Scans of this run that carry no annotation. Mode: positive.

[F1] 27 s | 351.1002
strong (>30%): 319.0955 337.1037 351.1018
medium (5-30%): 236.9171 334.8995 335.1364
weak (<5%): 136.9402 138.9378 234.9180 238.9108 255.0943 268.9921 269.0607 269.1063 301.1451 318.9232 335.0853 336.0470 336.8984 337.1918 337.2214

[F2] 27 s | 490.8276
strong (>30%): 319.0971 337.1047 351.1019 351.1714
medium (5-30%): 114.8940 136.9402 138.9383 176.8741 212.8418 212.8673 220.9420 234.9161 236.9167 294.8744 294.9332 310.8514 318.9171 334.8930 335.1291 337.1784 392.8482 392.9086
weak (<5%): 212.9733 218.9448 269.1146 301.1241 335.1794 490.8264

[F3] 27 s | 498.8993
strong (>30%): 136.9398 138.9400 176.8760 218.9426 234.9191 236.9149 294.8721 294.9307 318.9181 319.0961 337.1072 351.1017 351.1583 392.9048 498.8931
medium (5-30%): 212.8428 220.9451 292.8791 310.8442 316.9256 334.8959 337.1423 340.8805 351.1882 400.9210 490.8176 491.1473 491.2633

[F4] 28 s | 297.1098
strong (>30%): 289.0848 289.1411 297.1093
medium (5-30%): 59.0643 114.8911 116.8898 133.0632 149.0238 150.0269 212.8385 289.0446 289.1133 289.1891
weak (<5%): 133.1025 136.9402 147.0658 147.1163 194.1174 214.8350 240.1694 253.2232 254.1967 272.1636 272.1834 279.1178 280.1634 280.1804 289.2435

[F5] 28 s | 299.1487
strong (>30%): 135.0802 136.0839 289.1403 297.1108 297.1476
medium (5-30%): 69.0355 107.0876 116.8969 129.0565 130.9397 133.0663 147.0668 149.0171 149.0256 150.0249 165.0767 187.0003 206.0876 243.0697 264.1301 282.1378 282.1497 289.0785 289.1732 297.0154 297.0643 297.0799 297.2004

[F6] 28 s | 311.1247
strong (>30%): 289.1405 299.1211 311.1216
medium (5-30%): 135.0820 165.0747 209.1169 237.1107 282.1439 297.0101 297.1112 297.1456 299.0422 299.1566
weak (<5%): 112.8975 114.8914 136.0871 136.9385 147.0698 153.0531 187.0000 212.8421 212.8703 243.0651 255.1200 281.1395 289.1117 299.0091 299.1945

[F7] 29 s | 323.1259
strong (>30%): 299.1233 311.1279 311.1691 323.1290
medium (5-30%): 136.9422 209.1178 237.1112 255.1245 282.1427 289.1379 289.1781 293.1689 297.1124 297.1437 299.0979 310.1486 311.0887
weak (<5%): 181.0848 212.8467 236.9149 241.0836 264.1255 289.0734 297.0024 297.2495 299.1753 299.2245 311.0453

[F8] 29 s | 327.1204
strong (>30%): 311.1275 323.1255 327.1201
medium (5-30%): 209.1188 237.1134 289.1401 297.1099 297.1490 299.1222 299.1599 311.0852 311.1836 323.0853 323.1599
weak (<5%): 136.9404 160.8986 191.1064 209.0676 245.1158 253.0825 255.1267 282.1357 282.1530 293.1746 297.0833 297.2044 299.0823 299.0973

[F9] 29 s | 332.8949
strong (>30%): 136.9405 234.9164 323.1307 327.1200
medium (5-30%): 289.1382 299.1164 311.1289 311.1776 327.0811 332.8954
weak (<5%): 176.8749 209.1177 251.0463 282.1342 293.1822 294.2038 297.1060 297.1281 297.1441 297.1599 299.1040 299.1715 311.0923 323.0442 323.0909

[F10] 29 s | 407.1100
strong (>30%): 387.1815
medium (5-30%): 267.1233 404.2068 407.1129
weak (<5%): 121.0644 147.0651 281.1056 325.1404 369.1675

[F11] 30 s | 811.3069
strong (>30%): 425.1350 453.1666
medium (5-30%): 811.3054

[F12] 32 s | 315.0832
strong (>30%): 151.0290 261.1088 281.1393 309.1201 309.1562 315.0847
medium (5-30%): 59.0624 135.0759 135.0847 136.9427 147.0650 149.0215 150.0272 163.0712 192.0685 199.1389 207.0880 239.1379 249.1944 253.1731 267.1032 267.1332 267.1553 267.1802 281.1138 281.1689 309.1020 309.2219

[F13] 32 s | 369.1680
strong (>30%): 261.1127 281.1451 309.1055 309.1395 315.0849 315.1640 369.1640
medium (5-30%): 150.0273 151.0398 176.8795 239.1342 253.0900 263.1748 267.0890 267.1122 267.1463 269.1292 280.2414 281.0923 281.1152 297.2385 309.0689 309.1564 309.1738 309.1969 315.1210 315.1395 315.1936

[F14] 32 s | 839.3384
strong (>30%): 425.1368 453.1679
medium (5-30%): 839.3420
weak (<5%): 409.1643 469.1639

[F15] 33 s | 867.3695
strong (>30%): 453.1667 454.7202 867.3698
medium (5-30%): 451.7296 454.0580 454.2525 454.3941 454.8812 455.0620
weak (<5%): 425.1375 455.2094

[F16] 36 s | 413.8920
strong (>30%): 119.0874 397.1999
medium (5-30%): 133.0691 145.0996 157.1075 195.1266 199.1150 263.1272 277.2161 295.1099 295.1264 295.1610 295.1903 295.2424 397.2566
weak (<5%): 149.0316 161.0984 161.1289 171.1129 183.1043 204.1119 212.8452 245.1295 249.2159 277.1047 295.1413

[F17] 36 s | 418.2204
strong (>30%): 119.0862 120.0905 121.0938 397.1978 418.2224
medium (5-30%): 118.0751 122.0978 133.0647 135.0801 277.2180 295.1123
weak (<5%): 115.0620 117.0705 119.0449 136.0822 136.0919 137.0840 147.0684 151.0858 171.1136 263.1277 277.1094 283.1522 295.1891 380.3010 397.0974

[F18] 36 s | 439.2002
strong (>30%): 439.1982
medium (5-30%): 397.2010 418.2191
weak (<5%): 119.0871 120.0885 121.0978 133.0646 134.0714 135.0784 135.0886 136.0859 137.0903 159.1116 171.1127 277.2117 294.9381 295.1151 295.1319 295.1880 295.2309 333.2039 351.2214 397.2893 401.1957 401.2440 414.2025 418.2614 418.2875

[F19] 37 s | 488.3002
strong (>30%): 74.0987 439.1979 460.2681 488.2986
medium (5-30%): 119.0853 135.0807 281.1347 397.1977 415.2099 418.2168 443.2049
weak (<5%): 383.2918

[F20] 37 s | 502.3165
strong (>30%): 88.1141 502.3153
medium (5-30%): 439.2027 460.2662 488.3001
weak (<5%): 415.2115 418.2225 443.2062

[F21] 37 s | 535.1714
strong (>30%): 453.1676 502.3143 516.3308
medium (5-30%): 514.1794 514.3168 535.1664
weak (<5%): 415.2079 437.1906 439.2000 488.3095

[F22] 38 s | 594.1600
strong (>30%): 453.1668 502.3114 516.3307 577.1290
medium (5-30%): 437.1945 514.3094 535.1636 594.1594
weak (<5%): 415.2101 514.1777 535.3522

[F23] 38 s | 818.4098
strong (>30%): 415.2103 432.2366 453.1667
medium (5-30%): 119.0869 281.1393 387.1876 404.2102 502.3141 516.3283 577.1307 594.1583 818.4143
weak (<5%): 135.0805 514.1829 514.3132 535.1656 535.3370 594.3662

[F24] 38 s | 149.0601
strong (>30%): 65.0410 121.0302 149.0613
medium (5-30%): 53.0419 77.0423 105.0335 105.0422 133.0667
weak (<5%): 50.0170 51.0275 55.0201 93.0386 105.0731 121.1025 134.0706

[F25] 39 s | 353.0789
strong (>30%): 149.0600
medium (5-30%): 315.1232 332.1506 353.0771

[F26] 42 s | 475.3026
strong (>30%): 59.0640 133.0660 297.1349 431.2086
medium (5-30%): 60.0669 119.0873 120.0903 135.0822 279.1247 415.2143 416.2168 448.2280 458.2261
weak (<5%): 60.0841 88.1151 136.0847 151.0756 271.2267 281.1365 282.1409 315.1885 341.0820 413.1958 448.2986 473.7660

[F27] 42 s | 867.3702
strong (>30%): 453.1670 867.3698
medium (5-30%): 451.7304 454.0583 454.2546 454.3954 454.7223 454.8830 455.0638

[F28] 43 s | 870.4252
strong (>30%): 453.1678 454.1715 455.1689 456.1714

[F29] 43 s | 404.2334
strong (>30%): 331.1312 387.1936
medium (5-30%): 175.0161 275.0678
weak (<5%): 231.0788

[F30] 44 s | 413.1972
strong (>30%): 331.1315 387.1927
medium (5-30%): 133.0657 175.0157 231.0781 275.0691 279.1247 404.2241 413.1949
weak (<5%): 227.0473 263.1279

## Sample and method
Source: Mus musculus
Run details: genotype: ABCA1/ABCG1 double knockout, macrophage specific (LysM Cre); material: retinal tissue; sex: female; method: QTOF positive mode; time: 1 year old
Title: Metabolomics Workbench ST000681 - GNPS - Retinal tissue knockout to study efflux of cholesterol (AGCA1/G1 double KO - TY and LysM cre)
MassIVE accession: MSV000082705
